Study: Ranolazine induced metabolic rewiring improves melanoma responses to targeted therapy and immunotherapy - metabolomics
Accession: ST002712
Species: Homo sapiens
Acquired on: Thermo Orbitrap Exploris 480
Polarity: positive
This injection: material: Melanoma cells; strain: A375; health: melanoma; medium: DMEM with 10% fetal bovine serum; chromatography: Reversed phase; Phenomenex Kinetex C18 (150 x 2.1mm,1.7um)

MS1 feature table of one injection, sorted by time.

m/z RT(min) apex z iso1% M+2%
503.306 1.81 5.6e4 - - -
257.100 1.81 4.0e5 - - -
293.100 1.81 3.1e5 1 16 -
520.333 1.81 1.9e5 1 25 -
90.008 1.81 1.6e5 - - -
217.107 1.81 1.2e5 - - -
481.262 1.81 8.9e4 - - -
446.259 1.81 8.0e4 - - -
318.227 1.81 7.6e4 - - -
165.076 1.81 7.4e4 - - -
155.070 1.81 7.0e4 - - -
459.280 1.81 7.0e4 - - -
173.081 1.81 6.3e4 - - -
525.288 1.81 4.8e4 - - -
129.055 1.81 4.6e4 - - -
167.070 1.81 4.4e4 - - -
156.110 1.81 4.3e4 - - -
490.286 1.81 4.2e4 - - -
158.118 1.82 6.7e5 1 11 -
84.081 1.82 4.1e5 - - -
313.155 1.82 1.8e5 - - -
564.359 1.82 1.2e5 - - -
157.086 1.82 7.2e4 - - -
318.181 1.82 6.0e4 - - -
649.319 1.82 5.5e4 - - -
357.189 1.82 5.2e4 - - -
114.091 1.82 3.7e5 - - -
459.257 1.82 2.4e5 1 22 -
141.091 1.82 2.0e5 - - -
144.102 1.82 1.8e5 - - -
159.084 1.82 1.2e5 - - -
608.386 1.82 7.2e4 - - -
160.170 1.82 7.2e4 - - -
129.091 1.82 5.8e4 - - -
652.411 1.82 5.2e4 - - -
547.333 1.82 4.7e4 - - -
313.162 1.82 4.1e4 - - -
633.419 1.83 2.9e5 2 70 -
193.143 1.83 2.7e5 - - -
269.138 1.83 2.0e5 - - -
231.123 1.83 1.5e5 - - -
239.175 1.83 1.5e5 - - -
185.081 1.83 1.3e5 - - -
189.149 1.83 1.3e5 - - -
297.131 1.83 1.0e5 - - -
271.115 1.83 9.9e4 - - -
259.154 1.83 8.7e4 - - -
263.098 1.83 8.5e4 - - -
419.264 1.83 6.8e4 - - -
225.196 1.83 6.3e4 - - -
139.003 1.83 6.1e4 - - -
91.039 1.83 5.3e4 - - -
238.201 1.83 5.1e4 - - -
174.112 1.83 5.0e4 - - -
171.138 1.83 2.1e5 - - -
437.275 1.83 1.0e5 - - -
259.202 1.83 9.5e4 - - -
304.175 1.83 8.8e4 - - -
117.091 1.83 6.9e4 - - -
403.215 1.83 6.5e4 - - -
239.126 1.83 6.5e4 - - -
151.075 1.83 6.0e4 - - -
195.099 1.83 5.0e4 - - -
251.201 1.83 5.0e4 - - -
178.086 1.83 4.3e4 - - -
211.096 1.83 4.2e4 - - -
170.118 1.84 3.8e5 - - -
180.099 1.84 1.9e5 - - -
213.110 1.84 1.7e5 - - -
211.130 1.84 1.2e5 - - -
199.096 1.84 9.4e4 - - -
185.117 1.84 9.1e4 - - -
223.154 1.84 7.2e4 - - -
291.116 1.84 5.9e4 - - -
229.105 1.84 5.4e4 - - -
234.134 1.84 4.5e4 - - -
212.165 1.84 4.1e4 - - -
363.238 1.84 5.4e5 1 22 -
210.110 1.84 2.8e5 - - -
309.131 1.84 2.7e5 - - -
149.023 1.84 2.4e5 - - -
199.988 1.84 1.2e5 - - -
102.092 1.84 1.2e5 - - -
153.091 1.84 1.1e5 - - -
187.096 1.84 1.0e5 - - -
239.089 1.84 9.8e4 - - -
181.086 1.84 7.1e4 - - -
105.520 1.84 5.8e4 - - -
194.117 1.84 5.2e4 - - -
251.089 1.84 4.8e4 - - -
118.032 1.84 4.2e4 - - -
159.102 1.84 4.2e4 - - -
332.207 1.84 4.0e4 - - -
213.142 1.84 6.2e5 1 9 -
218.211 1.84 4.5e5 1 13 -
281.095 1.84 4.1e5 - - -
171.099 1.84 3.3e5 - - -
223.094 1.84 1.0e5 - - -
269.172 1.84 1.0e5 - - -
127.075 1.84 9.7e4 - - -
182.190 1.84 9.6e4 - - -
144.066 1.84 8.5e4 - - -
149.117 1.84 8.0e4 - - -
125.060 1.84 7.8e4 - - -
331.139 1.84 7.5e4 - - -
347.204 1.84 4.8e4 - - -
781.689 1.84 4.1e4 - - -
385.220 1.85 4.1e5 1 24 -
174.185 1.85 3.4e5 - - -
183.102 1.85 2.8e5 - - -
113.096 1.85 2.7e5 - - -
209.078 1.85 1.0e5 - - -
281.136 1.85 1.0e5 - - -
348.202 1.85 7.7e4 - - -
281.175 1.85 6.5e4 - - -
283.151 1.85 6.3e4 - - -
331.175 1.85 5.7e4 - - -
100.011 1.85 5.7e4 - - -
781.438 1.85 5.6e4 - - -
237.170 1.85 5.2e4 - - -
362.254 1.85 5.0e4 - - -
246.170 1.85 4.9e4 - - -
100.014 1.85 4.7e4 - - -
311.110 1.85 4.6e4 - - -
536.166 1.85 4.2e4 - - -
271.283 1.85 4.1e4 - - -
295.115 1.85 5.1e5 1 13 -
448.291 1.85 3.5e5 1 31 -
169.086 1.85 2.9e5 - - -
345.227 1.85 2.8e5 - - -
353.157 1.85 2.8e5 1 18 -
290.160 1.85 2.5e5 - - -
216.196 1.85 2.2e5 - - -
169.122 1.85 2.1e5 - - -
227.128 1.85 2.0e5 - - -
365.193 1.85 1.3e5 - - -
267.120 1.85 1.3e5 - - -
253.141 1.85 1.3e5 - - -
123.117 1.85 1.2e5 - - -
318.191 1.85 1.0e5 - - -
380.264 1.85 9.0e4 - - -
285.298 1.85 8.7e4 - - -
291.196 1.85 8.3e4 - - -
327.217 1.85 7.9e4 - - -
309.206 1.85 7.2e4 - - -
337.126 1.85 5.9e4 - - -
186.112 1.85 5.1e4 - - -
107.086 1.85 5.0e4 - - -
311.089 1.85 4.8e4 - - -
221.154 1.85 4.4e4 - - -
245.138 1.86 3.5e5 1 20 -
232.191 1.86 1.9e5 - - -
257.168 1.86 1.8e5 - - -
73.065 1.86 1.6e5 - - -
90.008 1.86 1.5e5 - - -
204.123 1.86 1.1e5 - - -
253.104 1.86 9.4e4 - - -
283.115 1.86 9.3e4 - - -
303.058 1.86 8.9e4 - - -
273.134 1.86 6.9e4 - - -
193.083 1.86 5.6e4 - - -
214.180 1.86 5.3e4 - - -
278.160 1.86 4.5e4 - - -
255.120 1.86 4.3e5 - - -
285.131 1.86 3.0e5 - - -
330.163 1.86 1.8e5 - - -
411.199 1.86 1.4e5 - - -
215.128 1.86 1.4e5 - - -
213.112 1.86 1.1e5 - - -
237.109 1.86 9.5e4 - - -
283.227 1.86 7.6e4 - - -
243.123 1.86 6.9e4 - - -
355.173 1.86 6.1e4 - - -
367.137 1.86 5.4e4 - - -
406.241 1.86 5.2e4 - - -
200.201 1.86 5.0e4 - - -
301.165 1.86 4.4e4 - - -
242.211 1.86 4.3e4 - - -
184.133 1.87 1.5e5 - - -
341.157 1.87 1.5e5 - - -
112.520 1.87 1.1e5 - - -
325.126 1.87 8.7e4 - - -
202.144 1.87 8.4e4 - - -
313.163 1.87 7.0e4 - - -
146.081 1.87 5.3e4 - - -
194.115 1.87 7.9e5 1 10 -
441.189 1.87 1.0e5 - - -
225.112 1.87 6.5e4 - - -
169.134 1.87 6.2e4 - - -
359.149 1.87 4.4e4 - - -
309.127 1.88 3.7e5 - - -
155.107 1.88 3.4e5 - - -
355.064 1.88 1.9e5 1 24 -
265.105 1.88 1.1e5 - - -
419.264 1.88 7.6e4 - - -
355.136 1.88 7.3e4 - - -
235.094 1.88 6.5e4 - - -
74.096 1.88 2.8e5 - - -
173.137 1.88 2.4e5 - - -
132.531 1.88 1.7e5 - - -
111.519 1.88 1.5e5 - - -
117.960 1.88 1.4e5 - - -
179.107 1.88 9.2e4 - - -
287.146 1.88 9.1e4 - - -
260.149 1.88 6.6e4 - - -
399.199 1.88 5.9e4 - - -
403.219 1.88 5.2e4 - - -
101.509 1.88 4.7e4 - - -
335.106 1.88 4.4e4 - - -
90.507 1.89 6.8e5 - - -
109.522 1.89 4.5e5 - - -
100.510 1.89 4.1e5 - - -
184.986 1.89 3.6e5 - - -
111.522 1.89 3.3e5 - - -
89.008 1.89 3.3e5 - - -
115.964 1.89 3.0e5 - - -
98.014 1.89 2.9e5 - - -
113.017 1.89 2.7e5 - - -
91.505 1.89 2.3e5 - - -
186.981 1.89 1.6e5 - - -
158.986 1.89 1.5e5 - - -
200.972 1.89 1.2e5 - - -
271.115 1.89 1.1e5 - - -
141.983 1.89 1.0e5 - - -
174.957 1.89 9.5e4 - - -
114.017 1.89 7.8e4 - - -
359.170 1.89 7.8e4 - - -
209.115 1.89 7.1e4 - - -
195.102 1.89 7.0e4 - - -
224.988 1.89 6.7e4 - - -
113.528 1.89 6.0e4 - - -
295.212 1.89 5.7e4 - - -
336.202 1.89 5.0e4 - - -
199.096 1.89 4.8e4 - - -
99.512 1.89 9.0e5 - - -
251.185 1.89 8.5e5 1 13 -
223.988 1.89 5.8e5 - - -
131.534 1.89 3.7e5 - - -
139.988 1.89 2.1e5 - - -
112.520 1.89 1.5e5 - - -
259.154 1.89 1.3e5 - - -
383.204 1.89 1.3e5 - - -
95.086 1.89 1.2e5 - - -
223.169 1.89 1.2e5 - - -
140.996 1.89 7.2e4 - - -
153.993 1.89 7.1e4 - - -
271.079 1.89 6.9e4 - - -
317.193 1.89 6.1e4 - - -
469.241 1.89 5.9e4 - - -
270.243 1.89 5.7e4 - - -
165.991 1.89 4.8e4 - - -
129.018 1.89 4.6e4 - - -
239.201 1.89 4.3e4 - - -
127.112 1.89 5.8e5 - - -
156.991 1.89 3.3e5 - - -
145.122 1.89 3.0e5 - - -
271.151 1.89 2.2e5 - - -
295.151 1.89 1.2e5 - - -
207.018 1.89 1.0e5 - - -
112.967 1.89 9.9e4 - - -
178.991 1.89 9.2e4 - - -
397.183 1.89 8.6e4 - - -
112.518 1.89 7.8e4 - - -
321.131 1.89 7.8e4 - - -
181.988 1.89 7.2e4 - - -
116.107 1.89 6.5e4 - - -
369.189 1.89 5.9e4 - - -
354.932 1.89 5.8e4 - - -
327.179 1.89 5.7e4 - - -
170.154 1.89 5.6e4 - - -
91.007 1.89 5.4e4 - - -
249.170 1.89 5.2e4 - - -
137.133 1.90 9.2e5 1 11 -
243.088 1.90 5.8e5 - - -
441.246 1.90 4.0e5 1 21 -
81.070 1.90 2.0e5 - - -
293.136 1.90 1.3e5 - - -
284.058 1.90 1.1e5 - - -
311.146 1.90 9.5e4 - - -
288.181 1.90 7.0e4 - - -
182.962 1.90 6.7e4 - - -
155.143 1.90 6.6e4 - - -
362.225 1.90 1.3e5 - - -
401.253 1.90 1.1e5 - - -
230.139 1.90 5.1e4 - - -
357.152 1.90 4.2e4 - - -
269.136 1.91 4.3e5 - - -
198.149 1.91 2.3e5 - - -
262.238 1.91 1.6e5 - - -
297.242 1.91 1.5e5 - - -
216.159 1.91 1.4e5 - - -
201.112 1.91 1.2e5 - - -
97.065 1.91 1.2e5 - - -
238.141 1.91 1.1e5 - - -
209.117 1.91 8.1e4 - - -
456.126 1.91 7.8e4 - - -
139.075 1.91 7.5e4 - - -
445.277 1.91 7.4e4 - - -
217.034 1.91 7.3e4 - - -
177.164 1.91 6.8e4 - - -
277.105 1.91 6.6e4 - - -
286.165 1.91 5.9e4 - - -
265.141 1.91 5.8e4 - - -
339.141 1.91 5.4e5 1 13 -
327.217 1.91 2.2e5 - - -
334.186 1.91 1.8e5 - - -
337.162 1.91 1.7e5 - - -
291.196 1.91 1.6e5 - - -
158.190 1.91 1.4e5 - - -
165.091 1.91 1.2e5 - - -
291.120 1.91 1.1e5 - - -
309.206 1.91 1.0e5 - - -
482.361 1.91 9.6e4 - - -
315.180 1.91 9.4e4 - - -
197.117 1.91 8.6e4 - - -
346.186 1.91 5.7e4 - - -
417.212 1.91 5.3e4 - - -
205.083 1.91 4.5e4 - - -
369.152 1.91 4.2e4 - - -
244.227 1.92 9.5e5 - - -
114.073 1.92 8.6e5 - - -
260.222 1.92 6.0e5 1 19 -
229.141 1.92 4.4e5 - - -
207.159 1.92 2.9e5 - - -
267.156 1.92 2.1e5 - - -
227.164 1.92 1.7e5 - - -
128.107 1.92 1.7e5 - - -
299.149 1.92 1.1e5 - - -
226.217 1.92 9.2e4 - - -
323.146 1.92 8.9e4 - - -
272.149 1.92 8.4e4 - - -
223.133 1.92 8.3e4 - - -
123.081 1.92 8.1e4 - - -
332.207 1.92 7.9e4 - - -
351.141 1.92 7.2e4 - - -
351.178 1.92 6.4e4 - - -
310.113 1.92 6.1e4 - - -
255.123 1.92 6.0e4 - - -
353.194 1.92 5.8e4 - - -
437.215 1.92 4.4e4 - - -
329.160 1.92 1.0e6 - - -
345.227 1.92 6.0e5 1 18 -
361.222 1.92 5.4e5 - - -
199.169 1.92 1.3e5 - - -
257.138 1.92 9.2e4 - - -
395.168 1.92 7.6e4 - - -
193.122 1.92 6.9e4 - - -
316.175 1.92 6.0e4 - - -
414.270 1.92 4.9e4 - - -
274.165 1.93 2.2e5 - - -
279.120 1.93 1.5e5 - - -
208.131 1.93 1.1e5 - - -
395.204 1.93 9.6e4 - - -
111.081 1.93 8.8e4 - - -
390.212 1.93 5.7e4 - - -
211.133 1.93 1.7e5 - - -
171.102 1.93 1.2e5 - - -
213.149 1.93 9.1e4 - - -
125.096 1.93 9.0e4 - - -
331.209 1.93 5.9e5 1 15 -
309.227 1.93 5.7e5 1 18 -
186.149 1.93 3.3e5 - - -
90.008 1.93 1.9e5 - - -
167.107 1.93 1.8e5 - - -
326.254 1.93 1.3e5 - - -
239.128 1.93 1.1e5 - - -
315.264 1.93 9.6e4 - - -
383.168 1.93 7.1e4 - - -
235.133 1.93 6.6e4 - - -
207.099 1.93 5.8e4 - - -
207.138 1.93 5.5e4 - - -
387.201 1.93 5.4e4 - - -
142.123 1.94 1.6e5 - - -
251.125 1.94 1.4e5 - - -
194.093 1.94 1.4e5 - - -
195.138 1.94 1.3e5 - - -
131.974 1.94 1.3e5 - - -
302.269 1.94 1.0e5 - - -
331.248 1.94 1.0e5 - - -
313.237 1.94 9.9e4 - - -
309.131 1.94 9.0e4 - - -
790.559 1.94 8.8e4 1 49 -
337.126 1.94 7.9e4 - - -
239.089 1.94 7.9e4 - - -
325.162 1.94 7.8e4 - - -
409.183 1.94 7.5e4 - - -
155.993 1.94 6.8e4 - - -
379.173 1.94 6.3e4 - - -
302.196 1.94 5.5e4 - - -
80.037 1.94 5.3e4 - - -
127.112 1.94 6.9e5 - - -
107.070 1.94 3.8e5 - - -
145.122 1.94 3.0e5 - - -
212.164 1.94 2.8e5 - - -
230.175 1.94 2.5e5 - - -
89.060 1.94 1.5e5 - - -
334.295 1.94 1.4e5 - - -
252.157 1.94 1.3e5 - - -
257.136 1.94 1.2e5 - - -
229.144 1.94 1.0e5 - - -
